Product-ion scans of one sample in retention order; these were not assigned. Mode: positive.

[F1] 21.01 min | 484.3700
  104.0631,100
  105.0790,39
  106.1064,6
  184.1444,2
  407.3779,2
  423.3228,2
  424.2072,1
  425.3053,3
  439.4262,2
  441.2975,6
  452.4479,1
  465.4931,5
  466.4297,7
  467.4235,6

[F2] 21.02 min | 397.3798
  209.1778,4
  267.3242,4
  271.1644,17
  275.2528,3
  285.2238,5
  287.1833,8
  319.3190,3
  323.4018,4
  337.2079,16
  338.2939,5
  339.2760,10
  340.2422,3
  341.3015,9
  351.2562,12
  352.3575,54
  353.3595,11
  355.3349,6
  361.3411,8
  367.3545,3
  369.3470,16
  379.3508,100
  380.3379,22

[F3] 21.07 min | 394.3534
  282.2613,1
  334.3082,1
  335.3412,1
  349.3884,3
  358.4359,1
  359.3623,1
  376.3448,19
  377.3965,100

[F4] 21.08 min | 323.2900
  99.0867,3
  121.1531,2
  135.0668,3
  141.1212,2
  153.1042,2
  163.1863,3
  167.1993,2
  189.2408,3
  193.2226,4
  207.1849,3
  209.2036,2
  211.2559,4
  221.2401,4
  239.2081,4
  247.2428,2
  249.2879,3
  263.2834,5
  265.3246,21
  267.2773,7
  279.3185,2
  291.2522,2
  305.3811,100

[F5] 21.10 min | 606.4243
  184.0499,12
  265.1987,2
  364.4022,3
  390.3107,2
  442.8248,2
  465.3910,100
  475.4282,1
  508.4628,2
  519.3807,6
  546.4235,1
  547.4140,3
  548.4813,12
  549.3387,1
  558.4258,1
  560.2367,1
  562.6105,3
  570.6169,2
  571.5010,1
  574.4871,2
  576.7275,1
  588.4901,28
  589.4421,9

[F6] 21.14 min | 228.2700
  58.0863,4
  95.0205,1
  112.1016,1
  113.1405,3
  115.1436,3
  130.1193,7
  155.0300,4
  165.1408,1
  169.0797,10
  170.1693,24
  171.0605,1
  175.2216,12
  181.1568,4
  182.1886,17
  185.1497,6
  193.2389,49
  194.1427,4
  208.2402,2
  210.2601,100

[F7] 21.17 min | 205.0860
  118.1564,3
  122.1568,2
  135.1300,32
  145.1559,2
  149.1136,100
  164.0639,9
  177.1476,5
  187.1508,14
  188.1889,1

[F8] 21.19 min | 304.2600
  149.1633,1
  185.2377,1
  191.1258,2
  203.2362,8
  269.3184,18
  284.3312,2
  287.3171,100
  288.2208,5

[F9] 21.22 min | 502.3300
  104.1072,48
  121.0648,1
  133.0860,4
  164.0084,1
  165.0911,2
  177.1122,1
  247.2060,1
  291.2322,3
  339.2898,2
  359.2071,3
  361.2743,8
  441.2381,5
  443.2535,100
  459.2486,36
  502.3296,39

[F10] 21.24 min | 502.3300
  104.1038,9
  361.3470,26
  441.3542,36
  442.7395,1
  443.3668,100
  444.4288,1
  459.3545,31
  483.7114,3
  484.4229,41
  485.4251,53
  493.9407,3

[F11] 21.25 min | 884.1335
  97.1013,5
  104.1071,2
  107.0856,4
  109.1010,1
  125.0961,12
  135.0807,3
  153.0910,4
  184.0732,18
  340.0049,100
  473.2632,1
  510.1015,1
  528.1092,7
  701.4592,1

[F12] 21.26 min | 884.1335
  340.0729,11
  482.2827,1
  510.1510,100
  528.1199,4
  532.5168,2
  533.4658,2
  824.7279,1
  825.7166,3
  865.6239,3
  866.9664,18
  867.8154,1

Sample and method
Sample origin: Mus musculus; MERS coronavirus
MS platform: LTQ Orbitrap Velos
Preparation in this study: MPLEx chloroform/methanol extraction of lung homogenate; lipid (organic) phase analysed by LC-MS/MS on an LTQ Orbitrap Velos, positive mode, HSS T3 column.
Sample: material: lung; dose: 5x10^6 pfu; treatment: icMERS-CoV MA1 infection, 5x10^6 pfu; method: lipidomics LC-MS/MS positive mode, LTQ Orbitrap Velos, HSS T3; time: day 7; strain: C57BL/6J-hDPP4
Title: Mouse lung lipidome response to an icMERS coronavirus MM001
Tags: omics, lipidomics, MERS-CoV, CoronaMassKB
